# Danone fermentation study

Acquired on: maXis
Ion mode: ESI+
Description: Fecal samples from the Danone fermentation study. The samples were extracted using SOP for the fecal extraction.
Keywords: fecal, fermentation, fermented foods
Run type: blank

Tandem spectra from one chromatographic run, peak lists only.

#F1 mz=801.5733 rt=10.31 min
peak 801.5694 100
peak 799.9213 36
peak 795.5385 33
peak 117.0901 29
peak 344.9066 23
peak 438.2899 21
peak 233.1696 20
peak 612.4185 20
peak 496.3326 19
peak 99.0813 19
peak 325.2128 18
peak 799.6060 18
peak 215.1455 18
peak 679.4606 17
peak 554.3838 17
peak 467.3084 17
peak 175.1321 16
peak 302.2062 16
peak 583.3912 16
peak 305.8741 15
peak 563.3793 15
peak 81.0330 15
peak 795.8951 15
peak 87.0418 14
peak 363.9032 14
peak 389.2524 14
peak 186.1221 14
peak 796.5539 13

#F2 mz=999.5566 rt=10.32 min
peak 337.1049 100
peak 338.1096 19
peak 685.4366 14
peak 686.4370 5
peak 339.1100 3

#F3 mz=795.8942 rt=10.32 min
peak 793.4930 100
peak 117.0922 42
peak 496.3351 36
peak 157.1216 29
peak 267.1779 27
peak 467.3072 25
peak 793.2090 24
peak 679.4657 24
peak 186.1251 21
peak 621.4253 21
peak 505.3344 19
peak 737.5003 19
peak 563.3693 19
peak 747.4958 17
peak 115.0760 17
peak 793.0479 16
peak 101.0981 15
peak 175.1352 15
peak 87.0455 14
peak 792.5479 14
peak 273.1864 14
peak 525.8588 14
peak 337.1064 13
peak 248.1627 13
peak 661.4576 13
peak 612.4197 13
peak 215.1418 12
peak 525.3679 12
peak 583.3941 12
peak 363.9203 12
peak 247.8290 12
peak 409.2692 12
peak 738.5132 12
peak 306.2087 11
peak 437.2737 11
peak 200.1183 11

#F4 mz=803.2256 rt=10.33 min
peak 803.2249 100
peak 801.5751 22
peak 801.2375 20
peak 800.8838 5
peak 800.5619 3
peak 175.1340 3
peak 87.0454 3
peak 447.2890 3
peak 325.2208 3
peak 679.4589 3
peak 117.0883 3
peak 799.9114 2
peak 563.3719 2
peak 505.3364 2
peak 795.5362 2
peak 800.2458 2
peak 496.3294 2
peak 525.3494 2
peak 525.8489 2
peak 737.5048 2
peak 799.5909 2
peak 583.3910 2
peak 233.1749 2
peak 467.3128 2
peak 554.3790 2
peak 796.5468 2
peak 801.6746 2
peak 389.2539 2
peak 422.2934 2
peak 157.1189 2
peak 795.8927 2

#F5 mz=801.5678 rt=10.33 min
peak 801.5649 100
peak 795.5446 38
peak 679.4608 31
peak 737.5081 30
peak 175.1322 28
peak 438.2942 28
peak 409.2663 24
peak 505.3347 24
peak 799.5673 23
peak 99.0788 23
peak 331.2136 22
peak 799.9155 22
peak 389.2618 20
peak 117.0896 18
peak 525.3504 17
peak 233.1751 17
peak 800.0400 17
peak 796.5245 17
peak 186.1231 16
peak 447.2878 15
peak 554.8743 15
peak 699.4825 15
peak 325.2149 14
peak 563.3650 13
peak 612.4159 13
peak 371.2416 13

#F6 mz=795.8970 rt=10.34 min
peak 793.4931 100
peak 409.2678 35
peak 467.3092 34
peak 496.3328 31
peak 157.1235 30
peak 438.2825 29
peak 87.0441 29
peak 583.3902 28
peak 447.2939 25
peak 247.8283 23
peak 117.0890 22
peak 747.4819 22
peak 612.4155 21
peak 99.0798 20
peak 233.1788 20
peak 737.5118 19
peak 622.4207 19
peak 389.2450 18
peak 621.4016 17
peak 679.4641 17
peak 244.1594 16
peak 206.1516 15
peak 524.3442 15
peak 612.9163 14
peak 680.4727 14
peak 793.6094 14
peak 525.3525 13
peak 525.8583 13
peak 215.1451 13
peak 363.9139 13
peak 554.3640 13
peak 792.5805 12
peak 302.2051 12
peak 553.3664 12
peak 175.1325 11
peak 738.5081 11

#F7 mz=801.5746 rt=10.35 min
peak 801.5736 100
peak 795.5479 62
peak 679.4639 44
peak 175.1352 39
peak 447.3033 37
peak 467.3103 35
peak 99.0790 30
peak 554.3719 29
peak 799.5807 29
peak 117.0914 29
peak 583.3920 29
peak 796.5557 29
peak 612.9202 28
peak 505.3382 28
peak 467.8130 26
peak 799.9137 25
peak 525.3520 25
peak 563.3846 25
peak 313.1988 24
peak 409.2707 22
peak 496.3347 22
peak 525.8555 21
peak 670.4601 20
peak 737.4997 20

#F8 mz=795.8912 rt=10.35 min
peak 793.4955 100
peak 496.3360 45
peak 438.2981 30
peak 157.1214 29
peak 438.7950 27
peak 447.3025 27
peak 467.3109 26
peak 737.5133 23
peak 679.4585 22
peak 409.2482 22
peak 363.9164 22
peak 389.2451 19
peak 99.0789 19
peak 117.0919 18
peak 233.1736 18
peak 175.1317 17
peak 554.3761 16
peak 748.4937 16
peak 792.8772 16
peak 186.1227 16
peak 302.2095 16
peak 337.0976 16
peak 383.2692 16
peak 247.8330 15
peak 728.4890 15
peak 621.4174 14
peak 362.2696 14
peak 101.0963 14
peak 135.0977 13
peak 497.3318 13
peak 525.3486 13
peak 496.8327 13
peak 738.5211 13
peak 197.1158 13
peak 563.3774 13
peak 286.8629 12

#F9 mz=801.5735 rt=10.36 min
peak 801.5755 100
peak 795.5506 40
peak 525.8542 22
peak 438.2916 19
peak 157.1201 19
peak 467.3127 18
peak 796.5477 18
peak 87.0439 18
peak 554.8748 17
peak 447.2936 17
peak 117.0898 16
peak 175.1324 16
peak 737.5015 15
peak 583.4030 15
peak 612.3989 15
peak 197.1137 15
peak 505.3252 15
peak 525.3487 15
peak 496.3336 14
peak 621.4139 14
peak 389.2504 14
peak 563.3803 14
peak 496.8351 13
peak 409.2676 12
peak 524.3439 12
peak 99.0787 11
peak 438.7961 11
peak 331.2076 11
peak 383.2623 11

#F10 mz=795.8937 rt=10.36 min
peak 793.4926 100
peak 467.3143 62
peak 175.1315 41
peak 792.0328 41
peak 438.2900 40
peak 554.3755 32
peak 467.8166 31
peak 679.4550 31
peak 505.3370 30
peak 737.5023 30
peak 563.3794 26
peak 87.0432 24
peak 389.2522 24
peak 612.4163 22
peak 409.2734 21
peak 496.3340 21
peak 525.3534 21
peak 680.4667 21
peak 117.0909 21
peak 447.2914 21
peak 525.8525 21
peak 496.8307 20
peak 641.4396 20
peak 313.1983 19
peak 99.0788 18
peak 273.1943 17
peak 409.7739 17
peak 661.4526 16
peak 81.0320 16
peak 372.2400 16
peak 157.1209 16
peak 612.9210 16
peak 284.8733 14
peak 503.3241 14
peak 267.1811 13
peak 383.2591 13

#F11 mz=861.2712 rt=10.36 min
peak 861.2665 100
peak 803.2211 34
peak 859.2757 25
peak 802.8896 21
peak 859.6171 16
peak 803.8973 13
peak 858.9399 11
peak 803.5687 11
peak 804.2335 9
peak 233.1785 8
peak 496.3362 8
peak 117.0916 8
peak 365.1339 7
peak 795.5495 7
peak 505.3324 7
peak 612.4246 7
peak 858.5798 6
peak 496.8410 6
peak 101.1009 6
peak 777.5536 5
peak 81.0306 5
peak 273.1928 5
peak 802.5272 5
peak 389.2560 5
peak 583.8978 5
peak 855.6103 5
peak 857.5381 4
peak 337.1064 4
peak 853.6068 4
peak 855.9750 4
peak 409.2707 4

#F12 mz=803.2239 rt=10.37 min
peak 803.2233 100
peak 801.5671 21
peak 801.2382 13
peak 438.2880 3
peak 795.5508 3
peak 800.8885 3
peak 305.8759 3
peak 233.1763 3
peak 99.0802 3
peak 554.3718 3
peak 799.5860 3
peak 796.5535 2
peak 409.2656 2
peak 467.3091 2
peak 583.3867 2
peak 496.3307 2
peak 117.0878 2
peak 175.1352 2
peak 800.2549 2
peak 447.2944 2
peak 525.3444 2
peak 563.3815 2
peak 467.8100 2
peak 621.4098 2
peak 389.2488 2
peak 244.1669 2
peak 679.4605 1
peak 800.6138 1
peak 157.1239 1
peak 364.2468 1
peak 267.1769 1

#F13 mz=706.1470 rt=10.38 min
peak 365.1378 100
peak 706.1443 29
peak 366.1400 25
peak 704.4659 10
peak 365.0837 6
peak 175.1315 5
peak 337.1061 5
peak 226.9516 5
peak 99.0815 4
peak 313.1911 4
peak 700.9196 3
peak 703.5240 3
peak 258.1588 3
peak 704.6122 3
peak 257.1729 3
peak 703.4806 3
peak 233.1750 3
peak 687.1359 3
peak 206.1405 3
peak 475.2819 3
peak 547.6273 3
peak 267.1826 2
peak 273.2052 2
peak 378.8138 2
peak 539.0065 2
peak 670.9457 2
peak 296.1905 2
peak 243.1461 2
peak 444.3517 2
peak 703.6281 2
peak 446.9613 2

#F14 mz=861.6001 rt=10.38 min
peak 861.6024 100
peak 803.2192 37
peak 859.6149 32
peak 859.2772 22
peak 802.8809 20
peak 803.5408 15
peak 859.9329 11
peak 858.5804 10
peak 803.9001 8
peak 117.0902 8
peak 857.6184 7
peak 496.3069 7
peak 330.9121 6
peak 857.9642 6
peak 858.6998 6
peak 197.1164 6
peak 555.3732 6
peak 679.4623 6
peak 858.9292 6
peak 99.0788 6
peak 363.9140 6
peak 859.7352 5
peak 438.2888 5
peak 524.8352 5
peak 795.5341 5
peak 853.5967 5
peak 857.4077 5
peak 101.0951 5
peak 447.2935 5
peak 621.4156 5

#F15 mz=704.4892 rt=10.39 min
peak 365.1353 100
peak 704.4846 17
peak 366.1398 16
peak 200.1231 9
peak 87.0430 8
peak 337.1096 7
peak 233.1714 6
peak 701.7948 6
peak 702.5011 6
peak 81.0302 5
peak 699.9742 5
peak 689.4627 4
peak 700.9839 4
peak 496.6625 4
peak 313.1930 4
peak 684.9648 4
peak 701.3934 4
peak 700.4667 3
peak 101.0688 3
peak 158.9653 3
peak 389.2533 3
peak 700.8072 3

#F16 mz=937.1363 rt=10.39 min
peak 937.1385 100
peak 934.1646 73
peak 934.6786 59
peak 935.1533 29
peak 914.1281 27
peak 337.1016 23
peak 933.1405 23
peak 916.6249 17
peak 927.3092 17
peak 157.1200 15
peak 932.8984 15
peak 783.8847 15
peak 409.7859 14
peak 935.5678 14
peak 935.3308 13
peak 273.0921 13
peak 830.5891 13
peak 834.3428 13
peak 226.9481 12
peak 418.7999 12
peak 932.6581 12
peak 935.6168 12
peak 215.1703 11
peak 269.1671 11
peak 354.2750 11
peak 438.2869 11
peak 544.3339 11
peak 729.2537 11
peak 802.9081 11
peak 901.5954 11
peak 932.9671 11
peak 601.5715 11
peak 869.0043 11
peak 527.3381 10
peak 621.3756 10
peak 920.3144 10

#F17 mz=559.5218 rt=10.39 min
peak 559.5191 100
peak 557.3793 6
peak 556.4313 6
peak 226.9451 5
peak 493.2480 5
peak 158.9646 5
peak 556.3698 5
peak 217.0540 4
peak 320.0149 4
peak 101.0674 4
peak 493.7871 4
peak 218.0802 4
peak 218.9187 4
peak 509.0423 4
peak 90.9769 3
peak 513.3852 3
peak 392.9380 3
peak 544.7183 3
peak 273.9435 3
peak 454.9584 3
peak 85.1028 3
peak 235.1581 3
peak 255.2311 3
peak 495.9729 3
peak 204.9861 3
peak 252.9636 3
peak 252.8758 3
peak 262.9385 3
peak 421.2305 3
peak 188.8991 3
peak 367.9575 3
peak 459.2927 3
peak 515.3210 3
peak 520.2620 3
peak 256.8691 2
peak 300.1533 2

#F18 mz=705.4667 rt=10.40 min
peak 365.1351 100
peak 705.4627 51
peak 703.8168 16
peak 366.1407 15
peak 337.1042 6
peak 200.1168 5
peak 87.0426 5
peak 117.0928 5
peak 702.9956 5
peak 367.1346 5
peak 686.8127 4
peak 203.1306 4
peak 258.1620 4
peak 702.5010 4
peak 371.2389 4
peak 229.1509 3
peak 699.1785 3
peak 669.4321 3
peak 703.4915 3
peak 243.1027 3
peak 702.8512 3
peak 301.1962 3
peak 703.1895 3
peak 423.2602 3
peak 505.3307 3

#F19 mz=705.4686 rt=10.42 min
peak 365.1372 100
peak 705.4702 74
peak 366.1412 25
peak 87.0450 11
peak 703.8174 11
peak 337.1058 7
peak 101.0981 7
peak 291.2108 7
peak 226.9541 7
peak 229.1425 6
peak 90.9765 6
peak 437.2793 5
peak 417.2473 5
peak 273.1866 5
peak 81.0303 4
peak 702.5103 4
peak 244.1760 4
peak 702.4292 4
peak 702.8406 4
peak 293.2102 4
peak 690.1342 4
peak 702.5793 4
peak 186.1241 4
peak 255.1613 4
peak 687.1478 4
peak 200.1230 3
peak 319.1880 3
peak 115.0736 3

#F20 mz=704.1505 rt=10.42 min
peak 365.1351 100
peak 366.1396 19
peak 87.0441 19
peak 704.1488 11
peak 337.1026 8
peak 229.1404 7
peak 117.0877 7
peak 701.6226 7
peak 700.9733 7
peak 345.1817 6
peak 200.1238 6
peak 319.2140 6
peak 700.8079 5
peak 81.0323 5
peak 99.0778 5
peak 258.1617 5
peak 313.1926 5
peak 175.1271 4
peak 365.0690 4
peak 609.4415 4
peak 185.1210 4
peak 424.6896 4

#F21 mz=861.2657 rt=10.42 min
peak 861.2659 100
peak 803.2260 26
peak 802.8918 23
peak 859.6103 19
peak 803.5659 17
peak 859.2811 16
peak 803.8770 9
peak 858.9572 7
peak 737.5054 6
peak 858.2978 6
peak 467.8178 5
peak 795.5421 5
peak 438.7816 5
peak 186.1192 5
peak 438.2926 5
peak 525.3632 5
peak 554.8650 4
peak 563.3745 4
peak 679.4525 4
peak 858.6610 4
peak 802.2158 4
peak 853.5809 4
peak 87.0449 4
peak 439.6535 4
peak 803.5080 4
peak 854.6045 4
peak 200.1081 4
peak 785.5277 4
peak 387.2341 4
peak 826.0573 3
peak 101.0919 3
peak 641.9437 3

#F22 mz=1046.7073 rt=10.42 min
peak 1046.7124 100
peak 1044.7366 28
peak 1044.2086 13
peak 203.1261 10
peak 87.0445 10
peak 1024.1951 8
peak 81.0304 6
peak 261.1777 5
peak 175.1350 5
peak 399.2476 4
peak 722.8167 4
peak 1039.3732 4
peak 365.1370 4
peak 1023.7109 4
peak 117.0973 4
peak 255.1584 4
peak 801.2452 4
peak 960.1260 3
peak 961.6523 3
peak 1024.6909 3
peak 765.5396 3
peak 822.0367 3
peak 140.0681 3
peak 185.0027 3
peak 712.9902 3
peak 262.9234 3
peak 417.2516 3
peak 458.2914 3
peak 204.1281 3
peak 557.3018 3
peak 799.8397 3
peak 291.2144 3
peak 328.6774 3
peak 841.9211 3
peak 923.1700 3
peak 960.6678 3

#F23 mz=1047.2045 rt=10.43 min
peak 1047.2059 100
peak 1044.2296 36
peak 1044.7231 21
peak 1045.2227 17
peak 1024.2297 16
peak 1045.2555 16
peak 87.0436 13
peak 203.1265 12
peak 1024.7118 9
peak 337.1057 7
peak 117.0903 7
peak 1023.6967 7
peak 1041.2192 6
peak 146.8312 5
peak 625.9240 5
peak 893.6405 5
peak 261.1728 4
peak 800.5611 4
peak 588.3777 4
peak 661.1013 4
peak 966.1888 4
peak 208.9582 4
peak 465.8360 4
peak 639.4149 4
peak 342.1586 4
peak 887.5479 4
peak 946.0936 4
peak 81.0378 4
peak 619.3903 4
peak 803.9232 4
peak 808.4266 4
peak 934.2003 4
peak 1045.6512 4
peak 265.0033 4
peak 861.0161 4
peak 916.1129 4

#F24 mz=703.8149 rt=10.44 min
peak 365.1351 100
peak 703.8161 38
peak 87.0427 19
peak 699.9666 13
peak 700.4842 12
peak 699.4990 10
peak 175.1330 8
peak 345.2301 8
peak 366.1365 7
peak 700.8097 7
peak 244.1704 7
peak 145.0877 6
peak 233.1738 6
peak 702.0058 6
peak 117.0915 6
peak 139.0750 5
peak 258.1658 5
peak 291.2173 5
peak 390.9490 5
peak 569.3007 5
peak 603.4102 5
peak 679.4695 5

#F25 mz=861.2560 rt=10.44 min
peak 861.2619 100
peak 803.2300 36
peak 859.6167 33
peak 803.5555 29
peak 802.8998 23
peak 803.8917 21
peak 859.2747 16
peak 559.5152 14
peak 858.9347 10
peak 438.2855 9
peak 467.3122 8
peak 858.2778 8
peak 337.1036 8
peak 175.1340 7
peak 858.6089 6
peak 258.1665 6
peak 738.4970 6
peak 117.0925 5
peak 583.8960 5
peak 496.3213 5
peak 197.1181 5
peak 857.5753 5
peak 447.3028 5
peak 853.5991 5
peak 804.2435 5
peak 538.0412 4
peak 157.1223 4
peak 233.1696 4
peak 796.5224 4
peak 804.5511 4
peak 854.2911 4
peak 331.2170 4
peak 690.9872 4
peak 754.2933 4
peak 583.4092 4
peak 709.7258 4

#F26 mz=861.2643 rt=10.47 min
peak 861.2601 100
peak 859.6124 23
peak 559.5193 15
peak 803.2161 15
peak 803.5585 12
peak 802.8859 11
peak 859.2755 10
peak 467.3103 6
peak 554.3801 5
peak 117.0897 5
peak 560.5185 4
peak 554.8727 4
peak 803.8945 4
peak 422.2943 4
peak 804.5707 4
peak 857.6168 3
peak 409.2613 3
peak 804.2297 3
peak 267.1768 3
peak 621.4119 3
peak 795.5293 3
peak 661.4513 3
peak 858.9321 3
peak 737.4947 3
peak 563.3840 3
peak 574.3852 3
peak 857.1739 3
peak 670.4602 3
peak 671.4586 3
peak 858.5888 3
peak 99.0807 3
peak 438.2799 2
peak 837.5879 2
peak 854.2823 2
peak 191.1269 2
peak 447.2960 2

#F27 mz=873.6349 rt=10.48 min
peak 559.5165 100
peak 560.5198 44
peak 561.5225 12
peak 337.1067 10
peak 870.5898 8
peak 821.5491 5
peak 226.9556 4
peak 871.6111 4
peak 563.4220 3
peak 341.1926 3
peak 495.3126 3
peak 802.8740 3
peak 560.3879 3
peak 208.1434 3
peak 516.4126 3
peak 867.2742 3
peak 157.1078 3
peak 83.0853 3
peak 87.0431 3
peak 820.4908 3
peak 871.3546 3
peak 859.9760 3
peak 502.2321 3
peak 802.9591 3
peak 821.8801 3
peak 855.2363 3
peak 418.2611 2
peak 837.8833 2
peak 850.5911 2
peak 162.9619 2
peak 713.3557 2
peak 829.8995 2
peak 872.1087 2
peak 219.0634 2
peak 675.4692 2
peak 823.2220 2

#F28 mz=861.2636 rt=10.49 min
peak 861.2667 100
peak 803.2192 20
peak 803.5580 19
peak 802.8846 16
peak 859.6129 14
peak 859.2629 12
peak 804.2262 11
peak 559.5220 10
peak 803.8984 7
peak 447.2961 5
peak 438.2886 5
peak 99.0794 5
peak 699.9851 5
peak 679.4695 4
peak 803.1619 4
peak 612.4129 4
peak 467.8136 4
peak 795.5536 4
peak 467.3108 4
peak 87.0436 4
peak 560.5280 4
peak 853.5668 4
peak 398.2796 4
peak 796.5446 4
peak 853.9402 4
peak 642.4489 3
peak 857.6743 3
peak 351.2227 3
peak 409.2738 3
peak 554.3710 3
peak 641.4362 3
peak 854.5841 3
peak 680.4701 3
peak 857.6101 3
peak 858.6232 3
peak 757.5270 3

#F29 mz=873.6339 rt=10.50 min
peak 559.5167 100
peak 560.5175 44
peak 870.6021 8
peak 337.1056 8
peak 850.0833 6
peak 870.1016 5
peak 871.6193 5
peak 803.5495 5
peak 561.5253 5
peak 226.9502 4
peak 158.9623 4
peak 87.0454 4
peak 559.4112 3
peak 505.3210 3
peak 362.9203 3
peak 820.5525 3
peak 243.2858 3
peak 337.1968 3
peak 870.2587 3
peak 560.4542 3
peak 578.0473 3
peak 598.3596 2
peak 419.2409 2
peak 555.4529 2
peak 837.5755 2
peak 409.0027 2
peak 537.5630 2
peak 788.4130 2
peak 705.4495 2
peak 259.0910 2
peak 487.3314 2
peak 787.5416 2
peak 855.5860 2
peak 253.1410 2
peak 735.0016 2
peak 760.3165 2

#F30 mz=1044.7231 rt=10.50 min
peak 1044.7284 100
peak 87.0419 77
peak 1023.6956 36
peak 1024.2029 26
peak 1042.2550 26
peak 1024.6875 22
peak 802.8926 21
peak 417.2429 18
peak 145.0859 16
peak 229.1367 16
peak 101.0942 15
peak 203.1252 14
peak 175.1352 13
peak 313.1999 13
peak 861.6025 13
peak 545.3701 13
peak 559.5197 13
peak 88.0456 12
peak 337.1021 11
peak 727.6923 11
peak 960.4588 11
peak 295.1853 11
peak 346.2531 11
peak 115.0584 10
peak 473.2779 10
peak 628.4196 10
peak 1040.4016 10
peak 389.2314 10
peak 704.9999 10
peak 951.1415 10
peak 1025.3949 10
peak 967.1707 10

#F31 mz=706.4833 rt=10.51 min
peak 706.4802 100
peak 365.1361 52
peak 704.4854 20
peak 703.8132 18
peak 87.0439 14
peak 366.1335 14
peak 704.1423 13
peak 704.8215 10
peak 704.9701 6
peak 117.0906 6
peak 215.1432 5
peak 337.1038 4
peak 247.8225 4
peak 229.1379 3
peak 305.8721 3
peak 203.1288 3
peak 367.1429 3
peak 201.1248 3
peak 244.1644 3
peak 704.8704 3
peak 690.4681 3
peak 365.0775 2
peak 603.4020 2
peak 690.1310 2
peak 703.4748 2

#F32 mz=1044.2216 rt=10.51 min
peak 1044.2349 100
peak 1023.6954 36
peak 87.0423 34
peak 117.0855 26
peak 1042.2441 24
peak 1041.7322 23
peak 81.0313 22
peak 1024.6971 21
peak 203.1248 20
peak 525.2730 17
peak 989.7158 15
peak 988.7864 15
peak 242.9263 14
peak 1024.1958 14
peak 1039.2571 13
peak 1016.4238 12
peak 815.5329 12
peak 966.6804 12
peak 1032.2736 12
peak 630.9690 12
peak 823.5306 12
peak 907.1294 11
peak 145.0882 11
peak 503.2881 11
peak 177.1373 11
peak 358.2769 11
peak 451.2711 11
peak 667.5917 11
peak 951.6521 11
peak 1041.6588 11
peak 765.4678 10
peak 1041.9551 10

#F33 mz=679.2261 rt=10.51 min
peak 365.1347 100
peak 337.1023 38
peak 677.4108 23
peak 366.1384 21
peak 338.1048 12
peak 663.4495 5
peak 367.1426 4
peak 675.9349 3
peak 631.4064 3
peak 439.2002 3
peak 676.4394 3
peak 607.3859 3
peak 90.9791 2
peak 551.3135 2

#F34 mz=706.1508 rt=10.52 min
peak 706.1454 100
peak 365.1369 61
peak 704.4819 22
peak 704.1523 18
peak 703.8220 17
peak 87.0446 11
peak 117.0901 9
peak 366.1407 8
peak 267.1809 5
peak 229.1405 5
peak 175.1312 5
peak 367.1374 5
peak 186.1251 4
peak 315.2003 4
peak 287.1865 4
peak 233.1726 4
peak 257.1647 3
peak 702.4985 3
peak 81.0307 3
peak 337.1051 3
peak 345.2281 3
peak 247.8265 3
peak 690.4719 3

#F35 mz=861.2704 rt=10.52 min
peak 861.2670 100
peak 859.6143 24
peak 802.8923 23
peak 803.2247 17
peak 803.5547 14
peak 859.2867 8
peak 803.8941 7
peak 670.4526 7
peak 804.2206 7
peak 87.0433 6
peak 679.4661 6
peak 641.4296 6
peak 175.1325 5
peak 467.3196 5
peak 306.2033 4
peak 409.2555 4
peak 858.6010 4
peak 380.2580 4
peak 233.1734 4
peak 525.3452 4
peak 796.5480 4
peak 729.0056 4
peak 853.5949 4
peak 737.5076 4
peak 857.5617 4
peak 496.3290 4
peak 699.4667 4
peak 795.5439 3
peak 559.5232 3
peak 560.5292 3
peak 364.2546 3
peak 621.4199 3
peak 858.3020 3
peak 802.8416 3

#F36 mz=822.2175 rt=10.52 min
peak 822.2208 100
peak 803.5571 65
peak 802.8837 61
peak 803.2238 37
peak 820.5660 33
peak 803.8938 29
peak 820.2391 24
peak 819.9106 13
peak 87.0446 13
peak 563.3814 13
peak 820.1876 11
peak 735.4616 11
peak 802.5312 10
peak 559.5330 10
peak 176.1336 9
peak 819.0912 9
peak 819.5892 9
peak 495.2999 8
peak 505.4195 8
peak 730.5795 8
peak 792.3328 8
peak 818.5781 8
peak 819.6740 8
peak 271.1451 7
peak 803.9745 7
peak 452.2874 7
peak 496.8448 7
peak 804.0678 7
peak 201.1219 7
peak 318.2220 7
peak 589.3673 7
peak 786.5047 7
peak 807.4489 7

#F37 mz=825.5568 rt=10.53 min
peak 803.5546 100
peak 802.8838 87
peak 821.5540 80
peak 821.8964 72
peak 803.2289 69
peak 822.5571 63
peak 822.2269 58
peak 803.8954 52
peak 822.9114 41
peak 823.5499 29
peak 560.5275 26
peak 804.2345 17
peak 806.8926 17
peak 823.2431 16
peak 822.7377 12
peak 822.0772 12
peak 823.6483 10
peak 226.9506 10
peak 686.4255 10
peak 804.5903 9
peak 175.1364 9
peak 688.4393 9
peak 337.1059 9
peak 707.4836 9
peak 799.5649 8
peak 823.1787 8
peak 446.9817 8
peak 702.8489 8
peak 583.3909 8
peak 816.0746 8
peak 429.3187 7
peak 807.4534 7
peak 526.3573 7
peak 803.4131 7
peak 658.0725 7
peak 783.3292 7

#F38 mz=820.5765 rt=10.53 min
peak 803.2200 100
peak 802.8890 68
peak 818.5821 64
peak 803.5425 45
peak 818.2537 42
peak 820.5781 34
peak 685.4372 29
peak 229.1426 27
peak 803.8975 25
peak 545.3693 24
peak 816.5582 24
peak 817.5383 24
peak 144.0817 23
peak 321.2122 23
peak 254.1889 22
peak 583.4145 21
peak 602.3984 20
peak 816.4659 20
peak 662.4709 20
peak 708.6310 20
peak 374.9315 19
peak 395.2429 19
peak 686.4429 19
peak 787.5249 19
peak 800.9589 18
peak 807.6089 18
peak 817.6608 18
peak 267.1763 18
peak 365.1409 18
peak 447.2708 18
peak 816.0623 18

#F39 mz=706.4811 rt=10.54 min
peak 706.4847 100
peak 365.1355 54
peak 704.1508 20
peak 704.4776 17
peak 366.1393 13
peak 87.0438 12
peak 117.0899 11
peak 703.8120 11
peak 704.8220 9
peak 175.1322 7
peak 229.1368 7
peak 704.9729 6
peak 244.1645 5
peak 186.1266 5
peak 81.0320 5
peak 267.1764 5
peak 337.0996 4
peak 258.1656 4
peak 257.1592 3
peak 345.2291 3
peak 325.2251 3
peak 226.9502 3
peak 554.8671 3
peak 200.1104 2
peak 287.1815 2
peak 648.3387 2
peak 662.4410 2
peak 273.1906 2

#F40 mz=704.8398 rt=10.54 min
peak 365.1358 100
peak 87.0437 23
peak 704.8298 18
peak 366.1425 12
peak 702.4913 9
peak 203.1273 9
peak 139.0699 6
peak 81.0330 6
peak 389.2554 5
peak 101.0735 5
peak 175.1313 5
peak 117.0934 5
peak 701.4064 5
peak 703.1589 5
peak 690.1349 5
peak 313.1993 5
peak 337.0985 5
peak 186.1229 5
peak 452.2850 5
peak 255.1577 5
peak 505.3326 4
peak 699.4910 4
